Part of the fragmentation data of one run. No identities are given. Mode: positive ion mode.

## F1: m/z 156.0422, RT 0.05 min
x <- c(72.938, 74.097, 90.948, 97.961, 113.964, 114.966, 115.964, 125.128, 128.950, 130.063, 131.974, 139.981, 156.042)
height <- c(256, 224, 100, 23, 426, 37, 32, 24, 25, 116, 261, 28, 999)

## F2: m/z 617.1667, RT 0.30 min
x <- c(50.029, 69.034, 98.976, 116.986, 118.078, 131.001, 143.001, 158.996, 162.990, 170.996, 173.013, 185.012, 191.024, 201.007, 203.022, 221.034, 239.041, 249.028, 291.038, 293.054, 309.049, 311.065, 450.431, 523.386, 617.169)
height <- c(52, 77, 79, 76, 68, 92, 80, 94, 81, 82, 94, 125, 87, 103, 146, 75, 87, 111, 77, 739, 115, 999, 73, 77, 599)

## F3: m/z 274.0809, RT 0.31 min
x <- c(57.034, 69.034, 70.066, 72.082, 84.081, 85.029, 98.976, 119.018, 129.102, 130.086, 134.024, 141.031, 147.031, 150.036, 156.036, 165.042, 175.119, 183.042, 192.047, 201.052, 213.052, 220.060, 228.058, 229.065, 257.160, 259.075, 265.076, 274.081)
height <- c(26, 49, 76, 59, 75, 34, 26, 24, 29, 23, 38, 38, 122, 27, 691, 299, 96, 24, 101, 44, 34, 40, 39, 143, 24, 92, 69, 999)

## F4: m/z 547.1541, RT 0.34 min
x <- c(106.935, 116.986, 118.974, 124.936, 143.002, 158.997, 161.012, 173.013, 185.012, 191.023, 203.022, 219.018, 221.035, 239.044, 251.044, 254.739, 293.054, 298.262, 311.065, 312.071, 547.156)
height <- c(31, 38, 30, 36, 41, 83, 34, 65, 91, 53, 85, 60, 44, 55, 38, 35, 572, 35, 999, 48, 226)

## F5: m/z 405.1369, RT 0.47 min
x <- c(51.942, 55.013, 70.066, 72.082, 84.081, 95.885, 129.102, 144.978, 147.111, 222.814, 260.808, 343.396, 405.137)
height <- c(40, 52, 83, 55, 81, 47, 112, 58, 51, 51, 55, 53, 999)

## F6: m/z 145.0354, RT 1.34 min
x <- c(72.082, 84.960, 97.008, 102.971, 122.020, 145.036)
height <- c(43, 102, 78, 31, 999, 39)

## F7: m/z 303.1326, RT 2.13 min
x <- c(72.082, 73.884, 86.097, 126.085, 143.118, 144.122, 303.132)
height <- c(210, 52, 170, 61, 290, 78, 999)

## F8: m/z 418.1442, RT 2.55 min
x <- c(70.066, 72.082, 86.097, 139.084, 140.069, 182.016, 288.080, 332.085, 418.144)
height <- c(63, 82, 199, 188, 119, 59, 119, 80, 999)

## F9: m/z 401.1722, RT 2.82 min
x <- c(53.080, 86.097, 151.039, 201.053, 242.964, 282.879, 301.118, 343.129, 401.171)
height <- c(43, 83, 81, 65, 68, 62, 68, 108, 999)

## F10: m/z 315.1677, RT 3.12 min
x <- c(61.899, 93.070, 95.086, 105.070, 121.102, 131.085, 147.117, 148.074, 157.101, 171.116, 251.179, 270.208, 297.185, 297.218, 315.166)
height <- c(37, 52, 61, 121, 40, 89, 79, 50, 72, 44, 48, 42, 133, 75, 999)

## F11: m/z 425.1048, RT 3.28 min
x <- c(93.071, 168.106, 236.059, 254.070, 255.074, 262.772, 272.081, 277.086, 343.132, 361.143, 362.147, 379.156, 380.155, 384.159)
height <- c(46, 41, 207, 999, 53, 42, 213, 45, 226, 780, 85, 471, 45, 48)

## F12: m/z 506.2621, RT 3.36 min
x <- c(86.097, 109.102, 145.101, 238.039, 320.720, 484.481, 506.260)
height <- c(55, 39, 34, 37, 37, 40, 999)

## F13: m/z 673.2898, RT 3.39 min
x <- c(81.042, 83.086, 91.122, 233.235, 271.146, 285.159, 288.963, 343.165, 344.173, 345.178, 354.323, 384.681, 469.258, 510.976, 548.205, 673.290)
height <- c(30, 26, 26, 34, 45, 103, 28, 425, 999, 72, 29, 30, 51, 35, 53, 98)

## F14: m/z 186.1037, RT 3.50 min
x <- c(72.081, 84.960, 117.016, 127.086, 131.086, 141.102, 143.086, 145.102, 148.075, 157.101, 162.067, 174.068, 183.073, 186.104)
height <- c(78, 42, 40, 45, 67, 43, 58, 46, 50, 53, 45, 46, 146, 999)

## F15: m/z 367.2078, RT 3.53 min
x <- c(53.069, 77.072, 81.071, 93.070, 109.048, 119.086, 145.102, 147.117, 157.102, 159.117, 179.974, 249.164, 287.200, 313.215, 331.229, 349.213, 367.207)
height <- c(48, 60, 70, 75, 75, 87, 75, 80, 78, 102, 76, 82, 97, 102, 139, 140, 999)

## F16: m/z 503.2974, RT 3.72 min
x <- c(86.096, 92.983, 203.214, 485.288, 503.295)
height <- c(31, 33, 36, 92, 999)

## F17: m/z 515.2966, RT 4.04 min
x <- c(83.891, 133.102, 324.738, 432.181, 497.285, 515.289)
height <- c(53, 63, 68, 76, 106, 999)

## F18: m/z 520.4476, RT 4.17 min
x <- c(109.066, 195.229, 475.446, 520.441)
height <- c(229, 203, 233, 999)

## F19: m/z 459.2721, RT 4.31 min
x <- c(63.972, 69.071, 79.023, 81.070, 95.086, 107.086, 109.066, 109.101, 130.160, 131.087, 133.102, 139.068, 147.116, 149.096, 159.117, 211.903, 291.738, 297.186, 298.034, 298.164, 353.983, 459.270)
height <- c(54, 76, 57, 87, 104, 91, 61, 121, 59, 97, 83, 59, 67, 99, 100, 63, 64, 67, 67, 68, 77, 999)

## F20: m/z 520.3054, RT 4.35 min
x <- c(89.086, 91.904, 154.065, 325.653, 357.240, 456.307, 520.307)
height <- c(34, 48, 40, 41, 55, 192, 999)

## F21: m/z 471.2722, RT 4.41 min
x <- c(53.957, 69.071, 81.070, 95.086, 107.086, 109.102, 119.086, 135.118, 145.102, 147.117, 157.102, 159.118, 173.133, 214.904)
height <- c(485, 626, 791, 999, 746, 885, 597, 651, 776, 689, 663, 865, 673, 530)

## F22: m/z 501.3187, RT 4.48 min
x <- c(77.038, 77.085, 99.083, 116.917, 156.810, 483.306)
height <- c(300, 259, 293, 312, 349, 999)

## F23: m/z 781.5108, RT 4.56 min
x <- c(59.979, 159.117, 161.132, 355.265, 373.235, 373.277, 374.236, 431.277, 432.279, 490.886)
height <- c(51, 144, 64, 405, 999, 89, 98, 809, 103, 66)

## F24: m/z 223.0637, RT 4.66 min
x <- c(56.966, 59.069, 73.048, 91.058, 91.907, 207.032, 209.012, 214.111, 223.064)
height <- c(45, 32, 37, 122, 40, 119, 84, 88, 999)

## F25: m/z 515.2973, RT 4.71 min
x <- c(101.865, 307.077, 335.174, 431.940, 452.020, 457.681, 470.903, 497.291, 504.463, 515.291)
height <- c(49, 55, 66, 75, 60, 58, 63, 227, 70, 999)

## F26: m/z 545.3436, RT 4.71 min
x <- c(56.044, 56.964, 71.105, 79.980, 82.875, 140.069, 142.911, 286.336, 527.335, 545.350)
height <- c(52, 51, 56, 57, 63, 171, 73, 92, 116, 999)

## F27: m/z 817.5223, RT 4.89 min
x <- c(55.988, 172.878, 245.132, 308.917, 411.251, 412.256, 429.261, 430.265, 541.649, 569.027, 588.560, 600.266)
height <- c(51, 62, 49, 56, 999, 172, 779, 170, 52, 68, 64, 65)

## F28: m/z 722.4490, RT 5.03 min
x <- c(56.983, 75.035, 84.013, 120.130, 137.000, 168.103, 180.102, 193.160, 287.964, 291.808, 305.186, 430.219, 430.270, 613.441)
height <- c(52, 67, 58, 67, 74, 131, 999, 64, 70, 72, 356, 75, 359, 87)

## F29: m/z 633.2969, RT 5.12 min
x <- c(56.915, 74.927, 86.115, 184.809, 224.060, 254.069, 272.851, 329.119, 330.126, 341.126, 347.127, 349.143, 350.145, 359.127, 365.138, 367.154, 385.142, 422.375, 437.261, 454.202, 490.857, 533.185, 633.296)
height <- c(52, 52, 56, 71, 194, 102, 66, 308, 71, 93, 999, 739, 66, 98, 350, 306, 82, 74, 88, 75, 68, 75, 128)

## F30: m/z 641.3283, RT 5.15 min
x <- c(202.085, 212.066, 213.070, 224.066, 225.069, 315.168, 335.135, 336.139, 337.111, 337.150, 338.153, 349.151, 361.781, 399.047)
height <- c(24, 322, 30, 999, 71, 160, 23, 36, 35, 552, 55, 130, 21, 22)

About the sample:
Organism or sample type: Rattus norvegicus
Acquired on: Q Exactive
Sample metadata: latitude and longitude as deposited: 42.06 N, 87.67 W; material: feces; sleep: sleep deprivation; strain: Sprague Dawley; time: time point 4; treatment: prebiotic diet (GOS and polydextrose); extract: methanol-water methanol-water (1:1); method: C18 reverse phase, positive mode, Q Exactive
Title: ONR Primary - Stool and Plasma
Tags: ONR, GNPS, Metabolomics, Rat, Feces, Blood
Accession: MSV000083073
